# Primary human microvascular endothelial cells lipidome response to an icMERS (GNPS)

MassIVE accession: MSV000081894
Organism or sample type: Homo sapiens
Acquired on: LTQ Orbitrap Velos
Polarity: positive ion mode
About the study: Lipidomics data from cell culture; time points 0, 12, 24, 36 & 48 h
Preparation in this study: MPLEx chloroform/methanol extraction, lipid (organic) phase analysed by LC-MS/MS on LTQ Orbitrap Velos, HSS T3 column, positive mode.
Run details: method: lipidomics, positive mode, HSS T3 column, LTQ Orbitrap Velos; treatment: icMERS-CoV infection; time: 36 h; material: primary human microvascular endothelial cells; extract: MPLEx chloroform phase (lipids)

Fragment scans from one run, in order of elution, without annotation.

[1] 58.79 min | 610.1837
147.066   5 | 149.045   18 | 221.085   34 | 239.095   11 | 266.999   13 | 281.051   21 | 285.010   30 | 299.062   18 | 326.966   3 | 344.977   5 | 355.070   100 | 400.985   18 | 415.037   10 | 418.996   5

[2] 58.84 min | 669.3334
95.085   7 | 109.101   4 | 283.263   100 | 284.267   21 | 311.294   98 | 312.298   27 | 340.005   5 | 387.208   6 | 403.203   3 | 413.225   5 | 445.250   4 | 455.270   3 | 483.303   6 | 501.313   31 | 539.365   11 | 557.375   75 | 613.438   9

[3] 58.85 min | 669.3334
283.253   33 | 284.257   6 | 295.253   19 | 311.316   39 | 312.281   10 | 339.967   7 | 557.412   9 | 613.440   100 | 650.685   8 | 651.786   19 | 652.399   19

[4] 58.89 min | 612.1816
149.045   22 | 221.085   31 | 222.085   8 | 223.081   14 | 239.095   12 | 266.999   9 | 268.996   8 | 281.051   17 | 282.052   7 | 283.048   12 | 285.009   19 | 286.010   9 | 287.007   13 | 299.062   12 | 301.059   10 | 355.070   63 | 356.071   39 | 357.068   100 | 401.985   5 | 402.983   19 | 417.035   14 | 420.992   6

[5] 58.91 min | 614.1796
149.045   69 | 151.042   35 | 221.085   55 | 223.080   55 | 239.095   22 | 241.091   22 | 268.997   39 | 281.051   27 | 283.048   57 | 285.009   40 | 286.010   31 | 287.007   100 | 288.007   32 | 289.005   24 | 301.059   36 | 356.071   21 | 357.068   90 | 358.068   34 | 359.066   56 | 402.982   30 | 403.980   22 | 404.981   37

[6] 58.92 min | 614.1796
221.114   3 | 223.156   4 | 283.098   6 | 355.162   16 | 356.142   26 | 357.129   100 | 358.104   48 | 359.081   64 | 373.128   5 | 375.173   4 | 581.186   14 | 596.995   10

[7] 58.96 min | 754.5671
361.300   9 | 362.303   15 | 363.336   10 | 364.315   11 | 365.319   10 | 384.460   5 | 390.287   28 | 391.340   6 | 392.350   40 | 393.338   59 | 394.290   33 | 613.604   100 | 736.628   25

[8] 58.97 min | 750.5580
184.122   9 | 361.277   19 | 364.253   57 | 387.363   24 | 390.305   69 | 392.254   5 | 565.659   8 | 605.636   8 | 607.596   35 | 608.564   11 | 609.667   67 | 625.733   10 | 627.587   100 | 662.833   5 | 663.503   60 | 664.541   19 | 707.520   52 | 708.585   12 | 715.611   10 | 731.923   8 | 732.686   37 | 733.649   27

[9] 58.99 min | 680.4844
297.281   3 | 309.321   4 | 311.351   4 | 324.278   5 | 352.433   8 | 409.104   4 | 427.370   4 | 506.532   3 | 520.499   4 | 534.520   3 | 568.427   10 | 606.660   4 | 617.750   5 | 620.625   4 | 622.575   14 | 623.461   20 | 624.494   100 | 635.605   4 | 644.810   3 | 645.556   11 | 662.555   67 | 663.543   89

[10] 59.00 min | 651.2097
295.200   7 | 297.339   8 | 338.380   8 | 340.364   7 | 364.388   6 | 365.342   6 | 505.716   6 | 520.740   6 | 565.658   6 | 567.353   6 | 577.319   13 | 590.610   6 | 591.709   11 | 593.539   11 | 594.691   20 | 595.403   67 | 615.762   8 | 616.723   8 | 623.494   9 | 632.735   68 | 633.666   100 | 634.549   19

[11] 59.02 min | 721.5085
184.057   23 | 185.031   4 | 311.327   6 | 579.600   19 | 580.568   100 | 581.537   38 | 582.551   4 | 663.455   27 | 664.465   8 | 704.693   4 | 705.579   4

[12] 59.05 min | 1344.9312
299.240   9 | 497.265   5 | 512.423   5 | 542.390   20 | 609.266   15 | 623.461   15 | 631.975   16 | 663.918   31 | 664.615   7 | 665.687   20 | 710.452   9 | 776.476   9 | 788.577   16 | 789.243   10 | 834.570   11 | 958.802   11 | 1021.510   17 | 1041.066   8 | 1241.336   24 | 1265.848   34 | 1318.115   10 | 1327.720   100

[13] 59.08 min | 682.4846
381.371   3 | 442.743   5 | 535.574   8 | 538.425   5 | 552.798   5 | 553.516   3 | 584.674   5 | 596.634   4 | 608.753   6 | 622.751   7 | 624.768   3 | 626.567   9 | 640.756   4 | 647.614   12 | 651.159   6 | 663.854   8 | 664.620   23 | 665.463   100 | 666.321   12 | 673.835   6

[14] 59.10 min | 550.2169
95.085   5 | 109.101   4 | 147.066   13 | 149.045   43 | 167.055   6 | 207.033   14 | 209.011   3 | 221.085   100 | 225.043   47 | 239.095   34 | 264.268   9 | 265.272   10 | 281.051   29 | 295.103   15 | 299.062   22 | 355.070   8 | 369.122   6

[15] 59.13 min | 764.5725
102.128   100 | 184.074   81 | 185.077   15 | 186.078   6

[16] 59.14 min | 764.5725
184.073   100 | 185.152   23 | 186.112   4 | 264.330   4 | 404.319   5 | 579.535   27 | 584.747   3 | 663.483   5

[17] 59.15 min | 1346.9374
582.513   9 | 585.659   19 | 638.699   12 | 639.626   8 | 640.523   9 | 657.038   44 | 657.814   25 | 665.083   4 | 682.285   8 | 763.181   7 | 777.659   3 | 819.609   17 | 828.566   5 | 859.690   6 | 868.615   4 | 981.892   15 | 1060.959   9 | 1090.799   8 | 1143.458   100 | 1144.122   35 | 1311.190   13

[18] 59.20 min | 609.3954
281.074   3 | 355.091   65 | 371.129   4 | 496.304   4 | 497.360   7 | 552.565   28 | 553.426   100

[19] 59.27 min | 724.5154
311.280   100 | 361.353   6 | 364.246   19 | 581.455   5 | 663.399   7 | 664.502   5 | 665.549   16 | 706.627   7 | 707.570   4

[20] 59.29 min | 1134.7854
630.692   62 | 648.785   10 | 792.798   6 | 810.818   3 | 954.861   18 | 972.033   3 | 972.847   11 | 1116.903   100

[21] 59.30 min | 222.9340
113.022   13 | 135.134   7 | 137.985   5 | 155.097   22 | 167.198   5 | 177.154   21 | 182.068   7 | 204.112   23 | 205.135   100 | 207.108   19

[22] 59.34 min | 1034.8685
352.429   5 | 353.417   4 | 370.436   90 | 371.434   100 | 372.421   30

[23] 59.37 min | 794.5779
132.138   24 | 164.008   7 | 184.074   100 | 631.566   4 | 653.549   21 | 751.527   4

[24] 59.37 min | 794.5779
184.073   30 | 404.395   3 | 405.367   5 | 609.658   6 | 613.708   6 | 631.752   3 | 639.676   4 | 653.654   100 | 663.608   5 | 735.809   8 | 751.614   34 | 776.773   6

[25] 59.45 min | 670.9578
283.280   39 | 284.273   65 | 296.209   8 | 312.305   37 | 325.005   8 | 425.413   13 | 446.158   11 | 523.640   28 | 542.549   10 | 558.573   14 | 567.662   9 | 596.486   12 | 612.590   8 | 613.507   22 | 614.603   54 | 615.678   16 | 624.612   14 | 638.375   15 | 643.190   15 | 652.937   100 | 653.984   98 | 654.667   22

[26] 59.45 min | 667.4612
118.883   6 | 283.869   7 | 442.217   12 | 455.118   7 | 459.117   7 | 497.273   46 | 498.275   100 | 499.278   77 | 553.332   13 | 554.337   58 | 555.342   65 | 562.676   7 | 611.402   27 | 631.947   8

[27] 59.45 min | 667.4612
554.413   9 | 555.400   11 | 609.614   6 | 610.512   36 | 611.474   100

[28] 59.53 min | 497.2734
383.141   3 | 384.145   10 | 385.147   7 | 439.204   5 | 440.207   41 | 441.210   42 | 497.273   100

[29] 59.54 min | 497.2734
384.410   5 | 440.205   100 | 441.077   17 | 497.278   6

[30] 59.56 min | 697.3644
305.292   19 | 323.317   100 | 339.993   27 | 678.437   5 | 680.172   83

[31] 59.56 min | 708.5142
495.266   24 | 551.329   82 | 607.392   100 | 663.454   46

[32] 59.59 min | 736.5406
184.074   100 | 185.077   21 | 186.078   7 | 227.201   20 | 228.204   14 | 266.284   73 | 292.302   3 | 294.316   19 | 495.266   14 | 551.329   22 | 607.394   8 | 663.443   3

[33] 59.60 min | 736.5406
184.071   43 | 185.152   8 | 227.178   28 | 228.157   14 | 266.306   25 | 283.346   5 | 294.315   11 | 465.455   3 | 551.650   5 | 595.765   10 | 607.426   10 | 663.496   100 | 701.750   6 | 717.855   6 | 718.742   12 | 719.582   10

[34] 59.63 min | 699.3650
305.328   9 | 323.360   69 | 324.317   35 | 340.021   8 | 340.993   6 | 342.015   14 | 680.773   4 | 682.197   100 | 682.883   8

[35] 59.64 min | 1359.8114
730.292   10 | 776.805   5 | 969.707   5 | 994.916   100 | 995.833   41 | 1156.860   43 | 1157.891   19 | 1325.181   3 | 1342.194   7

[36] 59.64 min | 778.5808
116.143   4 | 184.074   15 | 283.264   3 | 294.316   5 | 387.289   100 | 389.305   4 | 392.293   20

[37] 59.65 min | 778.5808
184.080   4 | 387.292   34 | 390.309   3 | 392.284   100 | 418.325   4 | 637.548   4 | 734.603   3 | 760.639   16

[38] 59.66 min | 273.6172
151.134   19 | 165.105   14 | 173.198   29 | 179.185   11 | 189.226   20 | 196.050   7 | 213.190   22 | 214.250   11 | 217.015   13 | 227.279   7 | 231.932   34 | 239.275   30 | 246.067   17 | 255.231   64 | 257.253   100

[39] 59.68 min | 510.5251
283.276   3 | 311.369   3 | 325.391   3 | 340.328   6 | 409.415   3 | 416.444   4 | 454.509   4 | 455.300   4 | 492.536   41 | 493.485   100

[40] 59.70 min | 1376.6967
792.709   7 | 808.653   7 | 825.834   8 | 837.989   8 | 1009.952   42 | 1010.784   100 | 1012.529   5 | 1024.763   12 | 1030.876   6 | 1095.786   11 | 1158.043   5 | 1172.892   40 | 1331.101   7 | 1359.180   14

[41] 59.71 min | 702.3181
308.371   1 | 313.330   4 | 324.397   1 | 325.316   2 | 339.413   2 | 342.109   2 | 344.127   1 | 364.284   18 | 390.434   8 | 392.390   4 | 561.679   1 | 572.932   1 | 642.719   3 | 643.824   1 | 644.693   2 | 645.625   1 | 670.895   1 | 683.700   5 | 684.908   16 | 685.722   3 | 693.254   1 | 702.324   100

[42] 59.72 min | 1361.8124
731.580   5 | 796.435   6 | 994.830   43 | 995.806   87 | 996.846   100 | 997.868   49 | 1060.973   5 | 1156.846   17 | 1157.908   71 | 1158.895   52 | 1159.914   40

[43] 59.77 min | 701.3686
305.382   9 | 306.373   12 | 307.350   19 | 323.305   24 | 324.394   44 | 327.307   7 | 341.313   6 | 342.113   26 | 343.036   11 | 344.027   7 | 416.707   5 | 484.422   5 | 559.723   8 | 641.643   11 | 643.688   6 | 644.780   5 | 645.534   17 | 669.617   7 | 673.760   6 | 682.770   42 | 683.719   60 | 684.370   100

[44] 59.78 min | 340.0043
91.008   1 | 104.016   2 | 105.024   1 | 118.991   1 | 121.019   1 | 124.023   1 | 130.992   14 | 168.988   1 | 196.984   5 | 216.989   1 | 218.986   2 | 230.021   1 | 263.012   2 | 276.043   23 | 340.005   100

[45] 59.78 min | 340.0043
95.114   9 | 104.031   6 | 109.131   5 | 121.082   7 | 124.122   4 | 130.981   7 | 153.141   8 | 168.889   3 | 185.224   3 | 197.142   8 | 218.977   22 | 248.281   5 | 263.045   34 | 265.234   23 | 266.281   25 | 276.061   100 | 298.213   9 | 321.193   5 | 322.393   16

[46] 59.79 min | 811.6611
184.040   100 | 627.631   4 | 670.756   7 | 751.662   20 | 752.653   15 | 793.777   22

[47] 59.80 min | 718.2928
184.035   77 | 283.342   3 | 339.369   3 | 340.344   4 | 364.241   5 | 365.255   7 | 378.355   16 | 379.305   17 | 380.288   8 | 392.350   5 | 393.271   3 | 405.306   3 | 478.466   4 | 577.567   100 | 657.620   4 | 658.671   5 | 659.586   4 | 660.596   4 | 662.556   5 | 699.694   27 | 700.674   39 | 701.602   7

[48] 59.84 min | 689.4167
405.476   4 | 406.493   5 | 433.440   4 | 447.362   5 | 479.469   4 | 495.537   4 | 496.493   6 | 533.558   4 | 557.674   4 | 573.647   4 | 577.299   9 | 615.189   8 | 615.859   4 | 629.689   22 | 631.700   9 | 632.843   11 | 633.536   53 | 653.837   9 | 657.720   4 | 670.669   25 | 671.724   100 | 672.616   11

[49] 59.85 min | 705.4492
184.095   20 | 364.399   6 | 392.334   9 | 393.327   11 | 519.690   6 | 564.700   25 | 589.568   6 | 593.503   6 | 631.603   7 | 642.767   7 | 644.731   6 | 645.806   22 | 646.735   8 | 647.749   15 | 649.658   9 | 659.760   6 | 669.818   8 | 673.729   6 | 686.753   51 | 687.748   100 | 688.723   12 | 696.591   11

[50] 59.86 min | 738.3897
184.080   13 | 295.333   15 | 311.349   50 | 361.394   13 | 378.290   36 | 482.478   35 | 551.659   16 | 553.685   12 | 558.640   10 | 576.524   12 | 663.810   12 | 664.768   15 | 665.597   32 | 677.669   11 | 678.828   14 | 680.562   13 | 682.656   12 | 695.607   39 | 703.731   22 | 719.762   42 | 720.735   100 | 721.729   11

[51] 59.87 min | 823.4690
184.049   100 | 185.042   9 | 449.448   6 | 681.638   4 | 682.683   70 | 763.681   19 | 764.666   17 | 805.864   22 | 806.554   70

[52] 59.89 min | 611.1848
149.045   12 | 221.085   24 | 222.085   12 | 239.095   9 | 240.096   4 | 266.999   4 | 281.051   12 | 282.052   10 | 285.009   9 | 286.010   6 | 299.062   9 | 300.062   8 | 355.070   71 | 356.071   100 | 400.986   5 | 401.985   9 | 415.037   6 | 416.037   12 | 419.998   3 | 490.056   5

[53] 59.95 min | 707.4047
184.074   10 | 321.991   89 | 333.323   24 | 351.331   98 | 651.543   5 | 688.867   10 | 690.248   100

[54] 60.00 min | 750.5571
184.056   57 | 185.032   14 | 340.049   24 | 361.284   32 | 364.320   77 | 390.266   90 | 466.478   12 | 565.610   39 | 607.652   16 | 620.731   23 | 626.697   15 | 645.547   14 | 663.523   84 | 674.665   12 | 689.757   19 | 690.678   18 | 692.744   19 | 714.769   18 | 720.886   26 | 731.946   25 | 732.733   100 | 733.692   40

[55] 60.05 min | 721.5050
184.074   100 | 185.077   12 | 371.047   14

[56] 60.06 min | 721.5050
184.020   100 | 185.144   8 | 371.027   46 | 580.656   12 | 663.541   5 | 665.743   5 | 702.668   7 | 703.730   24 | 704.803   22

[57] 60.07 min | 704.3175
183.988   43 | 336.409   10 | 364.244   28 | 392.402   60 | 419.466   10 | 421.478   8 | 434.455   10 | 533.665   11 | 563.655   13 | 588.862   8 | 611.625   8 | 643.715   20 | 644.716   29 | 646.760   8 | 647.626   15 | 658.952   9 | 667.848   10 | 668.808   14 | 672.728   10 | 685.724   44 | 686.742   100 | 687.780   15

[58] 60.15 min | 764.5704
102.128   40 | 184.073   100 | 185.077   24 | 186.078   9 | 262.253   4

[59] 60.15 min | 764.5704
184.056   100 | 185.058   20 | 185.977   8 | 262.252   5 | 579.567   58 | 584.688   12 | 639.799   6 | 663.632   4 | 721.616   6 | 745.865   5 | 746.832   14

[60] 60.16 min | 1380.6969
496.696   5 | 528.402   7 | 622.759   8 | 796.719   22 | 814.666   14 | 815.890   23 | 861.442   18 | 887.911   7 | 902.379   9 | 987.917   11 | 1014.807   94 | 1015.848   100 | 1016.648   7 | 1070.376   12 | 1118.291   7 | 1176.971   45 | 1178.050   60 | 1178.952   28 | 1220.515   5 | 1292.622   14 | 1363.181   22 | 1365.807   11

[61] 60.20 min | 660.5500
269.227   4 | 287.237   11 | 339.301   78 | 361.225   11 | 600.741   4 | 624.704   4 | 625.580   21 | 641.968   3 | 642.765   35 | 643.605   100

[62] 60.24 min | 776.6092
184.051   100 | 392.264   10 | 591.585   15 | 635.710   7 | 733.591   32 | 757.804   3 | 758.750   9

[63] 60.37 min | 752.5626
184.059   5 | 185.152   4 | 361.263   28 | 364.266   23 | 389.264   11 | 390.386   4 | 392.275   100 | 611.554   6 | 628.574   3 | 696.572   3 | 709.682   4 | 733.789   4 | 734.633   25
